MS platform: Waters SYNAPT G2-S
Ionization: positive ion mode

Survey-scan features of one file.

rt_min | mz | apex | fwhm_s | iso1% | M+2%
18.34 | 207.1854 | 7.5e2 | 251 | - | -
18.34 | 540.4452 | 7.4e2 | 41 | - | -
18.34 | 193.1698 | 6.6e2 | 222 | - | -
18.34 | 308.0253 | 5.5e2 | 98 | - | -
18.34 | 285.2909 | 5.5e2 | 119 | - | -
18.34 | 516.5406 | 4.5e2 | 46 | - | -
18.42 | 343.2952 | 1.5e3 | 259 | - | -
18.42 | 124.0871 | 1.3e3 | 222 | - | -
18.42 | 309.2144 | 1.2e3 | 54 | - | -
18.42 | 763.2287 | 1.0e3 | 29 | - | -
18.42 | 520.3303 | 1.0e3 | 152 | - | -
18.42 | 787.5946 | 1.0e3 | 44 | - | -
18.42 | 238.1802 | 8.3e2 | 136 | - | -
18.42 | 268.9783 | 7.4e2 | 86 | - | -
18.42 | 185.1648 | 7.1e2 | 107 | - | -
18.42 | 808.7386 | 5.8e2 | 78 | - | -
18.42 | 265.0174 | 5.3e2 | 29 | - | -
18.42 | 136.0625 | 5.3e2 | 20 | - | -
18.48 | 537.1638 | 3.3e3 | 312 | - | -
18.48 | 705.1354 | 1.5e3 | 70 | - | -
18.48 | 399.2488 | 1.4e3 | 222 | - | -
18.48 | 251.0461 | 8.2e2 | 140 | - | -
18.48 | 221.1378 | 7.8e2 | 49 | - | -
18.48 | 628.4985 | 5.9e2 | 37 | - | -
18.48 | 489.3165 | 5.5e2 | 46 | - | -
18.48 | 783.1444 | 4.1e2 | 29 | - | -
18.48 | 488.3468 | 3.8e2 | 37 | - | -
18.56 | 268.2630 | 3.3e3 | 304 | - | -
18.56 | 227.1830 | 1.4e3 | 276 | - | -
18.56 | 195.1225 | 8.8e2 | 112 | - | -
18.56 | 495.2641 | 8.7e2 | 256 | - | -
18.56 | 845.7109 | 8.5e2 | 29 | - | -
18.56 | 225.1962 | 8.4e2 | 156 | - | -
18.56 | 600.4634 | 7.3e2 | 46 | - | -
18.56 | 577.5187 | 7.3e2 | 103 | - | -
18.56 | 369.4282 | 6.4e2 | 41 | - | -
18.56 | 839.6250 | 6.2e2 | 74 | - | -
18.56 | 773.5787 | 5.8e2 | 37 | - | -
18.56 | 308.2333 | 5.7e2 | 86 | - | -
18.56 | 261.1933 | 5.4e2 | 32 | - | -
18.56 | 758.5656 | 5.3e2 | 62 | - | -
18.56 | 491.0487 | 5.2e2 | 20 | - | -
18.56 | 202.1809 | 5.1e2 | 29 | - | -
18.56 | 335.3409 | 4.9e2 | 46 | - | -
18.56 | 385.3774 | 3.8e2 | 58 | - | -
18.56 | 355.2838 | 3.7e2 | 42 | - | -
18.56 | 137.1075 | 3.5e2 | 25 | - | -
18.62 | 241.2351 | 1.6e3 | 293 | - | -
18.62 | 184.1807 | 1.6e3 | 95 | - | -
18.62 | 323.1960 | 1.5e3 | 205 | - | -
18.62 | 211.1809 | 7.5e2 | 161 | - | -
18.62 | 239.1467 | 7.3e2 | 37 | - | -
18.62 | 381.0780 | 6.2e2 | 124 | - | -
18.62 | 325.2116 | 6.0e2 | 164 | - | -
18.62 | 694.1807 | 4.5e2 | 82 | - | -
18.62 | 703.5039 | 4.2e2 | 70 | - | -
18.62 | 451.3590 | 4.0e2 | 41 | - | -
18.62 | 835.7505 | 3.8e2 | 37 | - | -
18.70 | 307.0443 | 1.9e3 | 29 | - | -
18.70 | 543.1307 | 1.7e3 | 115 | - | -
18.70 | 137.0459 | 1.7e3 | 71 | - | -
18.70 | 750.5129 | 1.1e3 | 139 | - | -
18.70 | 228.1017 | 8.5e2 | 243 | - | -
18.70 | 320.2937 | 8.4e2 | 129 | - | -
18.70 | 690.1958 | 7.4e2 | 37 | - | -
18.70 | 549.4833 | 7.1e2 | 42 | - | -
18.70 | 305.1847 | 5.9e2 | 95 | - | -
18.70 | 678.4739 | 5.1e2 | 29 | - | -
18.70 | 238.1954 | 4.0e2 | 34 | - | -
18.70 | 813.6387 | 3.8e2 | 20 | - | -
18.76 | 182.1901 | 1.3e3 | 82 | - | -
18.76 | 234.1851 | 1.1e3 | 259 | - | -
18.76 | 551.5007 | 9.8e2 | 103 | 58 | -
18.76 | 269.2664 | 8.1e2 | 292 | - | -
18.76 | 313.3216 | 7.1e2 | 124 | - | -
18.76 | 253.1915 | 7.0e2 | 86 | - | -
18.76 | 503.3053 | 6.1e2 | 37 | - | -
18.76 | 265.0204 | 5.4e2 | 49 | - | -
18.76 | 372.0641 | 5.3e2 | 34 | - | -
18.76 | 267.9990 | 4.9e2 | 83 | - | -
18.76 | 135.0802 | 4.3e2 | 41 | - | -
18.76 | 291.9942 | 4.3e2 | 58 | - | -
18.76 | 275.1758 | 3.6e2 | 46 | - | -
18.82 | 779.1397 | 1.5e3 | 20 | - | -
18.82 | 283.1744 | 1.2e3 | 215 | - | -
18.82 | 476.3056 | 1.1e3 | 58 | - | -
18.82 | 365.1047 | 6.6e2 | 161 | - | -
18.82 | 295.2060 | 4.6e2 | 32 | - | -
18.82 | 255.2315 | 3.8e2 | 24 | - | -
18.90 | 322.2118 | 1.2e3 | 234 | - | -
18.90 | 564.3568 | 9.9e2 | 206 | - | -
18.90 | 311.2005 | 9.1e2 | 32 | - | -
18.90 | 343.2913 | 7.6e2 | 44 | - | -
18.90 | 792.6670 | 7.2e2 | 152 | - | -
18.90 | 789.6231 | 7.2e2 | 42 | - | -
18.90 | 753.2362 | 6.6e2 | 119 | - | -
18.90 | 318.2786 | 6.3e2 | 91 | - | -
18.90 | 816.6373 | 6.2e2 | 25 | - | -
18.90 | 194.1172 | 4.9e2 | 32 | - | -
18.96 | 780.1401 | 1.8e3 | 20 | - | -
